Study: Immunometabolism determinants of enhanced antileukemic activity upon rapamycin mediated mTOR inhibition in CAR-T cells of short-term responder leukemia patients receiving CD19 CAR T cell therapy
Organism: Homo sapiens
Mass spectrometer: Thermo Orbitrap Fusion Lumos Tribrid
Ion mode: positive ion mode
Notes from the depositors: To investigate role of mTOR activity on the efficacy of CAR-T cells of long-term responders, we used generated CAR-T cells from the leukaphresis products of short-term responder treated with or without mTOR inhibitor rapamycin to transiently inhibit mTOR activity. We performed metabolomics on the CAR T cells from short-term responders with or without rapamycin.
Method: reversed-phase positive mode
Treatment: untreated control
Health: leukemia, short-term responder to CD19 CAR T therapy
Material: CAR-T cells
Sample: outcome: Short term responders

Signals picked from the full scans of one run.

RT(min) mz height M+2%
15.30 498.4160 5.1e5 -
15.31 703.5404 1.2e6 -
15.32 393.3364 9.9e5 -
15.32 207.0174 5.4e5 -
15.32 156.9905 4.5e5 -
15.33 581.2431 1.9e6 -
15.33 411.3471 1.1e6 -
15.33 433.3298 7.1e5 -
15.33 267.1954 5.9e5 -
15.33 757.5581 4.6e5 -
15.34 123.9643 1.9e6 -
15.34 659.5142 1.7e6 -
15.34 149.6090 1.3e6 -
15.34 178.2866 8.9e5 -
15.34 153.0546 7.1e5 -
15.34 283.1906 7.0e5 -
15.34 309.1314 6.6e5 -
15.34 262.1649 6.5e5 -
15.34 811.6016 5.7e5 -
15.35 301.1647 8.0e5 -
15.35 242.2480 6.4e5 -
15.36 151.1117 1.1e6 -
15.36 474.2697 7.3e5 -
15.36 456.3685 6.1e5 -
15.36 478.2648 5.8e5 -
15.36 167.0703 5.6e5 -
15.36 327.1418 5.5e5 -
15.37 379.3207 2.1e6 -
15.37 195.1227 2.0e6 -
15.37 378.2122 1.8e6 -
15.37 211.1329 1.6e6 -
15.37 181.1224 1.3e6 -
15.37 125.0596 1.3e6 -
15.37 209.1172 1.2e6 -
15.37 454.2648 1.2e6 -
15.37 197.1172 1.2e6 -
15.37 163.1117 1.2e6 -
15.37 460.2908 1.1e6 -
15.37 125.0960 1.0e6 -
15.37 510.2909 9.8e5 -
